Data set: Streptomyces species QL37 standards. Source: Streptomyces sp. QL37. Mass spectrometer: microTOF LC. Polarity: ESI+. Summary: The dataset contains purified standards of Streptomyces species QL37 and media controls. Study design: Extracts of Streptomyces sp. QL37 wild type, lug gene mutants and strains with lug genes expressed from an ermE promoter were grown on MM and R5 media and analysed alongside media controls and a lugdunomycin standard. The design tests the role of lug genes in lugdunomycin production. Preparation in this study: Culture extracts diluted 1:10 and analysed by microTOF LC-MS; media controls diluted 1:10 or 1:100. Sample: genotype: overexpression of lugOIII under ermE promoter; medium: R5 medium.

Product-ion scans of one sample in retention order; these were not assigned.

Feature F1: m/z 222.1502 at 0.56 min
strong (>30%): 194.069 176.061 158.048 140.036
medium (5-30%): 139.073 148.082 107.049 124.072 119.045 97.989 133.053 212.074 102.087 91.053 126.046 174.040 122.060 131.066 195.072 116.001
weak (<5%): 96.984 196.068 134.021 177.064 192.056 130.067

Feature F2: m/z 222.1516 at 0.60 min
strong (>30%): 194.069 176.060 158.049 140.037
medium (5-30%): 139.074 97.989 148.079 124.071 195.073 212.079 134.018 177.062 130.069 102.094
weak (<5%): 133.065 138.006 144.032 159.052

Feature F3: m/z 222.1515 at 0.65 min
strong (>30%): 194.070 176.060 158.050 140.039
medium (5-30%): 148.081 97.985 139.078 195.075 124.072 177.071 118.049 102.088 105.070
weak (<5%): 156.040 130.068 159.059 163.059

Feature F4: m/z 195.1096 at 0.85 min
strong (>30%): 98.057 195.107 134.052
medium (5-30%): 138.065 107.049 146.059 149.107 154.080 137.062 119.053 140.047 177.113 99.057 91.057 109.000 110.070 158.046 135.057 136.083 111.083 169.135

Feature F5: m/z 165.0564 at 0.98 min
strong (>30%): 107.047 105.068
medium (5-30%): 119.052 103.052 135.047 120.046 121.043 91.053 130.026 137.101 149.101 122.059 134.075
weak (<5%): 163.050

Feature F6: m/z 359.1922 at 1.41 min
strong (>30%): 121.064
medium (5-30%): 227.140 323.128 305.117 308.106 281.117 295.131 138.089 180.102 122.067 275.104 265.089 277.118 241.086
weak (<5%): 324.134 293.111 280.112

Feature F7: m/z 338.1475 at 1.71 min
strong (>30%): 291.102 276.079 164.093 248.085
medium (5-30%): 275.106 211.146 263.105 292.107 293.117 265.117 249.089 279.103 260.083 278.096 232.090 319.096 277.087 264.105 165.085 247.100 281.086 233.096 235.103 250.092 255.104 261.094 320.102 219.084

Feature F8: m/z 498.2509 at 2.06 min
strong (>30%): 100.073 105.069 131.084 145.067 135.077 159.084 133.066 121.062 119.083 147.081 303.110 480.235 171.085 498.245 181.101 249.132 195.111 197.103 143.083 261.132 161.067 247.131 155.084 211.109 91.051 129.067 185.093 157.098

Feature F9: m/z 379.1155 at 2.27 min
strong (>30%): 376.115 377.117 359.137 358.101 315.115
medium (5-30%): 316.116 360.144 184.037 165.054 91.051 336.124 199.134 318.113 361.109 137.096 301.113 215.111 286.094 213.107 181.117 300.088 322.110 329.127 135.109 164.124 217.150 291.117 362.246

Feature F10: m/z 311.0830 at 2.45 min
strong (>30%): 156.074 311.087 108.042 245.103
medium (5-30%): 92.047 154.058 171.119 173.058 105.066 109.051 156.005 230.079 218.024 279.073 292.090 147.084 175.108 91.051 141.056 155.072 246.110 239.141 165.091 127.047 93.052 131.083 117.069 157.079

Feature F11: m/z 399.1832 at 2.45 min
strong (>30%): 315.113 316.122
medium (5-30%): 399.181 317.126 303.100 301.093 223.041

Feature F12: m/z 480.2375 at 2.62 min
strong (>30%): 321.114 303.103
medium (5-30%): 319.099 317.087 318.108 300.101 211.111 460.137 316.105 322.116 306.097 145.073 105.070 291.108 255.134 293.112 320.104 290.123 241.106 304.104 256.131 275.106 207.120 289.090 271.080 253.136
weak (<5%): 307.102 305.117

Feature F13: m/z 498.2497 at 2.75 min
strong (>30%): 317.117
medium (5-30%): 498.251 318.123 335.130 289.125 480.236 121.065 285.098 143.083 320.110 462.223 334.124 131.084 119.081 105.070 336.134 259.132 183.113 444.221 195.113 145.094 213.122 249.131 129.066 219.117 138.053 157.095 199.102

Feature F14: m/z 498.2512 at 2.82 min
strong (>30%): 317.085 498.250
medium (5-30%): 480.233 318.089 131.085 143.086 462.232 119.081 183.113 444.220 147.090 244.128 481.247 426.209 211.115 275.134 478.214 213.122 219.119 283.137 199.105 209.103 261.125 145.098 171.109 105.068 235.120 185.101

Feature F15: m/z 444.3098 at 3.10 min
strong (>30%): 195.116 209.131 197.133 223.150 237.162 221.131 235.145 181.102 291.211 143.082 157.100 131.082 95.082 349.255 423.156 426.127 98.094 183.114 119.084 211.143 171.113 145.101 249.167 292.209 133.101 366.277 173.122 105.067

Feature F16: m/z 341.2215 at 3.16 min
strong (>30%): 293.118 278.093 279.101 296.107 297.113 263.073 261.093 321.114 275.109 134.058 294.116 282.185 240.076 303.102 264.077 299.215
medium (5-30%): 239.073 265.090 270.186 280.102 339.126 281.084 292.102 148.073 251.104 306.087 304.112 282.095

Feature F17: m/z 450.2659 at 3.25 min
strong (>30%): 435.135
medium (5-30%): 317.088 436.137 418.109 392.132 316.118
weak (<5%): 105.069 145.096

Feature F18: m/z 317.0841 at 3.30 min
strong (>30%): 290.121
medium (5-30%): 275.097 291.124 247.102 274.089 258.092
weak (<5%): 246.092

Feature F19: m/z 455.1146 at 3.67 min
strong (>30%): 455.112 437.106 291.104 131.083 105.068 119.085 145.098 319.103 423.085 438.112 159.112 292.108 91.051 262.093 143.087 98.092 185.128 171.112 436.281
medium (5-30%): 452.287 201.130 213.133 157.097 156.090 183.115 93.068 173.127 187.148

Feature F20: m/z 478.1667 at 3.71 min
strong (>30%): 291.103
medium (5-30%): 319.099 476.277 292.108 249.106 320.103 293.119
weak (<5%): 303.104 280.145 331.096

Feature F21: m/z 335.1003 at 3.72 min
strong (>30%): 317.084
medium (5-30%): 318.082 319.095 320.071 274.068 303.102 315.061 289.086 259.074 333.104 291.100 335.096 288.077 260.085 271.074 302.057 276.078 304.107 290.098 293.116 246.070 247.080 287.079 262.088
weak (<5%): 261.087 292.077 275.102 278.097

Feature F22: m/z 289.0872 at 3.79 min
strong (>30%): 289.088
medium (5-30%): 261.094
weak (<5%): 246.074 262.095 233.098 218.069 232.086 215.085 259.079 274.073 244.091 272.088 243.084 234.096 247.071 245.072 260.082 275.067 287.075 258.099 190.077 231.078 179.082 145.059 248.090 271.081

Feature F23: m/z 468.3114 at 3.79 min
strong (>30%): 449.096 450.101
medium (5-30%): 451.098 355.264 422.086 466.297 145.102 421.098
weak (<5%): 291.109 143.083 105.066 405.119

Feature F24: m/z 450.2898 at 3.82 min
strong (>30%): 372.161 279.103 373.153 317.083 321.118 291.105
medium (5-30%): 303.104 293.123 280.108 304.111 374.148 121.065 185.066 105.068 131.082 322.117 318.085 275.112 355.148 435.164 292.104 414.171 133.100 173.133 109.029 306.097 361.152 341.125

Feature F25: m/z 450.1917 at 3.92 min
strong (>30%): 317.083 373.148 432.158 291.107 372.161 436.120 147.109
medium (5-30%): 93.068 303.106 105.067 311.264 279.110 414.149 143.080 404.161 354.167 293.107 248.120 208.112 322.107 197.128 433.159 292.118 315.098 121.065 159.080 435.139 271.129

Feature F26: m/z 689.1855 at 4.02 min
strong (>30%): 349.055 669.158 627.149 320.106
medium (5-30%): 350.056 651.149 323.075 278.094 305.082 623.151 670.163 351.061 628.151 277.086 338.117 652.150 321.077 302.095 609.136 274.100 611.125 624.155 319.094 629.148 671.161
weak (<5%): 324.074 610.142 641.160

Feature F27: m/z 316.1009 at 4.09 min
strong (>30%): 316.101 273.082
medium (5-30%): 274.084
weak (<5%): 245.086 301.076 288.104 260.110

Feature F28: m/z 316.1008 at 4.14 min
strong (>30%): 316.104 299.084 300.089
medium (5-30%): 273.082 272.095 301.088 274.085
weak (<5%): 297.102 287.114 245.084 275.095 271.094 303.089 288.109 270.092 244.092 157.064

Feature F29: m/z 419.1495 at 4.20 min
strong (>30%): 279.103 303.102 291.101 321.113 352.109
medium (5-30%): 293.117 275.103 292.100 304.103 355.130 248.082 306.087 317.082 281.111 315.106 312.095 121.065 277.119 417.150 209.169 361.279 261.080 280.119 278.099 259.107 320.114 265.124 294.116

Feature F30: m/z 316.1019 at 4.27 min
strong (>30%): 316.100 304.074 273.086
medium (5-30%): 276.076 301.089 290.116 245.094 291.102 299.084 258.072 274.091 272.086 300.087 305.073 275.083 288.103 302.091 261.092
weak (<5%): 289.086 303.077 243.082 271.080 283.083 248.085 286.079 255.095 202.075 277.076

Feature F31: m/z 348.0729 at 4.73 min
strong (>30%): 348.073 333.051
medium (5-30%): 334.053 305.055 320.072 304.044
weak (<5%): 335.052 277.087 306.068 288.061 321.081 131.002 332.103

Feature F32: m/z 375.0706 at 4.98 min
strong (>30%): 375.070 332.053
medium (5-30%): 347.078 304.054 333.055 344.053 348.085 329.070 345.063 316.057 299.262 319.083 320.099
weak (<5%): 346.072 271.074 305.062 243.075 268.305 288.047 330.081 334.050 224.094 286.049 360.049 289.051 359.039 109.097 201.075

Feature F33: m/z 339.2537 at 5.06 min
strong (>30%): 251.238 325.276 95.083 293.122 121.100 109.100 233.225 107.083 135.114 296.104 279.102 93.066 319.094
medium (5-30%): 297.110 123.113 240.076 278.098 261.090 253.081 321.111 149.133 97.097 263.075 280.105 281.078 291.092 264.076 91.049

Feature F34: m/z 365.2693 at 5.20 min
strong (>30%): 365.272 325.203
medium (5-30%): 307.188 343.222 132.100 149.014 118.079 326.214 121.100 330.095 93.065 95.076 251.129 269.146 348.204 308.221 251.042 344.208 363.294
weak (<5%): 125.118 131.005 111.112 137.113 329.197 349.041

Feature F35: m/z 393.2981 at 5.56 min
strong (>30%): 393.295
medium (5-30%): 391.325 132.106 116.969 123.114 375.103 174.986 267.100 292.215 362.049 95.068 232.120 329.174 331.178 376.101 376.232 367.130 221.076 390.102 309.140
weak (<5%): 307.314

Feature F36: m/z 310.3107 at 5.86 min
strong (>30%): 310.309
medium (5-30%): 268.310 97.059
weak (<5%): 226.264 294.278 128.102

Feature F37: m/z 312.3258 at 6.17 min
strong (>30%): 312.327
medium (5-30%): 273.081 310.104 295.087
weak (<5%): 229.973 271.277 260.113

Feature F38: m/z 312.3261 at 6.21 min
strong (>30%): 312.328
weak (<5%): 310.102 300.093 299.086 116.116 273.076 102.088

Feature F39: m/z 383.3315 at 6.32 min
strong (>30%): 383.333 381.323
medium (5-30%): 109.097 95.086 123.117 245.188 259.219 107.079 351.315 260.208 105.031 324.090 247.240 269.193 331.344 137.128 350.320 231.197
weak (<5%): 201.132 349.313 333.340

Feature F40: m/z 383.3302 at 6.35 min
strong (>30%): 383.330
medium (5-30%): 381.319 95.082 331.366 380.311 263.244 93.066
weak (<5%): 96.091 112.128 273.233 135.121

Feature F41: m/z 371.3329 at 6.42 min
strong (>30%): 371.332
medium (5-30%): 369.323 353.321 368.393 235.248
weak (<5%): 95.079

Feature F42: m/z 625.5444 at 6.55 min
strong (>30%): 115.083 622.027 366.307 365.315 383.323 98.057 116.072
medium (5-30%): 623.030 347.306 357.311 401.340 384.326 540.004 397.305 402.335 161.091 367.307 133.100 323.309 294.277 358.309 393.978 159.073 250.252 475.987 559.009 319.302 398.308

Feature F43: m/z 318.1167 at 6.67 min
strong (>30%): 290.120 291.116 316.095
medium (5-30%): 274.089 247.098 273.073 275.102 245.080 276.100 258.091 301.083
weak (<5%): 272.110

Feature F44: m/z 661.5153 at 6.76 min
strong (>30%): 661.514 419.287
medium (5-30%): 420.291 519.438 137.071
weak (<5%): 659.931 433.292 658.442 183.073 659.499

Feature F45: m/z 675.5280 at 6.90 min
strong (>30%): 675.531 433.306
medium (5-30%): 434.308 137.066 533.458
weak (<5%): 673.512 183.074 534.448 138.051 419.295 431.290

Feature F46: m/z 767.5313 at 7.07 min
strong (>30%): 767.530 765.189 765.521 764.856 497.274
medium (5-30%): 765.853 525.304 511.286 591.491 498.273 657.439 592.489 526.308
weak (<5%): 447.279 679.984 725.751 687.466 750.982 584.378 446.283 450.273 750.498 732.704 737.511 469.277 613.405 679.451 693.469

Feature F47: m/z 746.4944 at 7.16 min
strong (>30%): 495.268 551.333 496.273 552.336 607.397
medium (5-30%): 439.199 608.401 440.203 497.272 383.147 663.453 327.077
weak (<5%): 553.338

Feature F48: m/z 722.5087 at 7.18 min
strong (>30%): 685.439
medium (5-30%): 686.441 495.268 551.331 607.404 552.335 496.276
weak (<5%): 439.204

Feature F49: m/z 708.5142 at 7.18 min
strong (>30%): 495.268 551.330 552.332 607.394 496.275
medium (5-30%): 439.201 608.396 663.455 664.460 383.138 705.459 553.331 440.214 704.214 251.059 384.156 665.450
weak (<5%): 497.285 327.075

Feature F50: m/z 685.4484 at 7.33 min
strong (>30%): 685.445
medium (5-30%): 443.331 615.505 616.523 467.828 429.313 681.464 606.915 468.290 683.174 526.340 444.326 425.279 511.368 682.503

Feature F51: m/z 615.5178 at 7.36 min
strong (>30%): 615.516 373.288
medium (5-30%): 374.293 387.304
weak (<5%): 388.313 359.287
